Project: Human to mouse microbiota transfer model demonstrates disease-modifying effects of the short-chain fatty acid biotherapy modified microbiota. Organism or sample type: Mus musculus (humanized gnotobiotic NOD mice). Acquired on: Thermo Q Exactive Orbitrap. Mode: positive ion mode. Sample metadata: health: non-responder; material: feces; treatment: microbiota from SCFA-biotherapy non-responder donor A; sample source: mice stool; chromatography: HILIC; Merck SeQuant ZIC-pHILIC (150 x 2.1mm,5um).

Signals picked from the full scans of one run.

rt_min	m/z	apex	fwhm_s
3.19	680.4745	5.8e6	15
3.21	634.5414	5.2e7	21
3.21	490.4266	1.1e7	19
3.21	569.4778	7.8e6	25
3.22	632.5261	1.5e7	20
3.25	636.5562	3.4e7	22
3.25	429.3733	7.8e6	25
3.36	736.5896	7.1e6	21
3.39	734.5754	8.5e6	24
3.40	372.3113	1.4e8	29
3.40	263.2374	1.8e7	29
3.40	420.3126	1.6e7	31
3.40	356.2884	1.5e7	34
3.40	374.3277	1.1e7	18
3.40	357.3015	6.2e6	19
3.45	355.2848	6.5e7	34
3.45	337.2740	1.4e7	20
3.45	371.2992	6.6e6	32
3.46	299.2593	1.0e7	34
3.48	314.2694	1.5e7	22
3.49	353.2691	3.3e7	52
3.49	388.3064	5.5e6	53
3.51	295.2273	4.2e7	26
3.51	370.2956	2.8e7	34
3.51	277.2167	2.2e7	24
3.51	316.2851	1.2e7	23
3.51	283.2638	1.2e7	20
3.51	281.2486	1.1e7	27
3.51	293.2116	1.0e7	31
3.51	318.3008	9.5e6	20
3.51	537.2873	7.0e6	36
3.51	377.2672	6.8e6	28
3.51	312.2538	5.6e6	22
3.51	311.2222	5.3e6	42
3.57	488.2759	1.6e7	28
3.59	393.2862	5.6e6	47
3.62	324.2901	5.4e6	72
3.62	597.3291	5.1e6	27
3.63	279.2324	6.0e7	30
3.63	330.2645	1.7e7	21
3.63	351.2532	1.2e7	45
3.66	261.2218	6.2e6	26
3.68	315.2535	1.0e8	17
3.68	297.2429	8.2e7	25
3.69	332.2801	2.3e7	19
3.69	313.2380	7.7e6	34
3.69	432.2386	6.6e6	56
3.71	490.2917	3.6e7	22
3.78	317.2698	5.6e6	15
3.87	489.3093	5.4e6	26
3.95	207.1597	3.6e7	18
3.95	224.1862	1.9e7	19
3.96	288.2902	5.8e6	52
3.96	524.3709	5.6e6	49
3.98	585.2924	7.9e6	48
3.99	497.3449	5.5e6	43
4.02	520.3375	6.1e6	45
4.02	522.3556	5.9e6	47
4.02	229.1441	5.1e6	39
4.07	496.3407	1.8e7	49
4.07	348.2749	8.4e6	24
4.07	533.2960	6.9e6	26
4.11	333.2640	6.5e6	28
4.19	454.2938	2.1e7	44
4.19	422.3118	1.0e7	27
4.23	440.2779	2.9e7	40
4.23	279.1715	5.8e6	32
4.26	597.3659	1.3e7	30
4.29	595.3501	2.1e7	31
4.31	441.3732	1.1e7	69
4.31	441.2809	6.7e6	40
4.34	596.3529	8.8e6	29
4.43	245.1864	1.6e7	14
4.48	428.2654	7.0e6	39
4.61	401.2078	8.7e6	9
4.61	231.1708	8.0e6	7
4.67	452.3127	7.4e6	7
4.69	468.3080	9.0e6	6
4.69	460.2917	8.9e6	6
4.72	549.2931	6.1e6	7
4.84	426.3222	3.4e7	8
4.84	360.1381	1.7e7	11
4.85	362.2542	1.0e7	8
4.85	309.2066	5.5e6	26
4.87	541.2666	5.9e6	7
4.87	549.2939	5.8e6	7
4.88	263.1417	5.8e6	13
4.91	556.2987	1.4e7	8
4.93	231.1709	1.3e7	12
4.93	297.1446	9.7e6	15
4.93	351.1553	7.4e6	12
4.94	373.2336	1.1e7	19
5.03	306.1487	1.9e7	24
5.03	349.1516	1.5e7	24
5.13	195.1232	5.3e6	15
5.20	269.1750	5.7e6	30
5.23	238.0714	6.4e6	72
5.34	441.3732	2.2e7	47
5.57	442.3766	6.6e6	43
5.60	457.3681	1.0e7	57
5.72	231.1707	7.6e6	14
5.73	401.2075	1.9e7	27
5.73	253.0710	9.3e6	102
5.81	195.1231	6.1e6	12
5.82	380.1338	7.8e6	30
5.82	114.0915	7.1e6	47
5.85	211.1334	5.9e6	54
6.02	306.1486	1.4e7	11
6.04	127.0389	1.1e7	65
6.10	219.0867	1.9e7	36
6.10	272.1128	7.4e6	67
6.10	203.1394	7.2e6	75
6.10	224.1033	5.2e6	87
6.11	312.1077	6.6e6	47
6.16	230.1027	6.2e6	97
6.17	382.1494	6.9e6	62
6.25	212.0953	1.1e7	99
6.29	123.0555	8.1e6	84
6.51	255.0656	8.7e6	58
6.69	271.0815	2.9e8	70
6.69	288.1081	7.8e7	70
6.69	243.0868	6.0e6	73
6.73	306.1486	6.7e6	22
6.75	293.0634	4.3e7	69
6.75	142.0866	7.4e6	87
6.76	100.0758	1.7e8	76
6.76	563.1377	1.0e7	24
6.76	199.1447	7.7e6	56
6.96	160.0972	6.7e7	82
6.96	273.0978	7.5e6	78
7.52	340.2599	2.9e7	13
7.52	401.2077	1.3e7	12
7.53	360.1382	6.8e6	12
7.56	219.0869	6.0e6	9
7.58	271.0818	2.3e8	8
7.58	288.1083	7.9e7	8
7.58	470.3711	2.2e7	8
7.58	426.3221	9.8e6	5
7.59	453.3444	1.0e8	9
7.59	679.5120	5.6e7	9
7.59	227.1760	3.5e7	7
7.59	417.2028	3.2e7	9
7.59	475.3262	6.3e6	6
7.59	253.0712	5.6e6	8
7.61	696.5388	8.1e6	9
7.64	236.0924	1.0e7	7
7.64	454.2956	8.9e6	5
7.64	380.1342	8.4e6	12
7.64	310.1287	5.7e6	13
7.65	344.2800	3.0e7	6
7.65	303.1344	2.9e7	6
7.65	123.0556	2.5e7	5
7.65	382.1497	1.8e7	6
7.65	440.2779	1.7e7	5
7.65	342.1547	1.3e7	20
7.65	312.1082	1.2e7	6
7.65	127.0390	9.8e6	8
7.65	326.1590	8.9e6	6
7.65	312.1436	8.8e6	6
7.65	260.1286	8.1e6	5
7.65	281.1499	6.7e6	11
7.65	294.0977	6.1e6	7
7.65	206.1182	5.5e6	5
7.67	160.0973	2.6e8	5
7.67	142.0867	2.6e7	5
7.67	306.1488	1.1e7	7
7.67	309.0873	1.1e7	8
7.67	297.1813	1.0e7	5
7.67	324.1433	8.3e6	12
7.67	226.1081	8.2e6	14
7.67	468.3079	6.3e6	6
7.67	541.2671	5.9e6	5
7.67	267.1344	5.3e6	10
7.68	273.0977	3.3e7	9
7.68	349.1523	1.5e7	7
7.68	283.1657	5.7e6	7
7.70	203.1397	2.1e7	9
7.70	334.1649	8.8e6	5
7.70	225.1239	7.8e6	9
7.70	271.0613	6.3e6	7
7.71	218.0930	6.4e6	9
7.71	367.1499	5.3e6	12
7.71	248.0923	5.3e6	12
7.73	233.1501	6.0e6	18
7.74	254.1028	1.9e7	49
7.74	200.0925	9.3e6	12
7.74	506.2796	8.2e6	8
7.74	255.1457	8.2e6	8
7.76	222.0879	2.2e7	10
7.77	116.0709	2.7e7	9
7.77	180.0661	1.8e7	9
7.77	199.1084	1.2e7	13
7.80	229.1551	6.9e6	27
7.82	224.1035	1.6e7	15
7.82	244.1185	9.3e6	70
7.83	258.1090	1.4e7	13
7.83	206.0930	5.8e6	11
7.85	166.0868	1.1e7	12
7.85	294.1330	6.2e6	17
7.86	170.0928	7.6e6	11
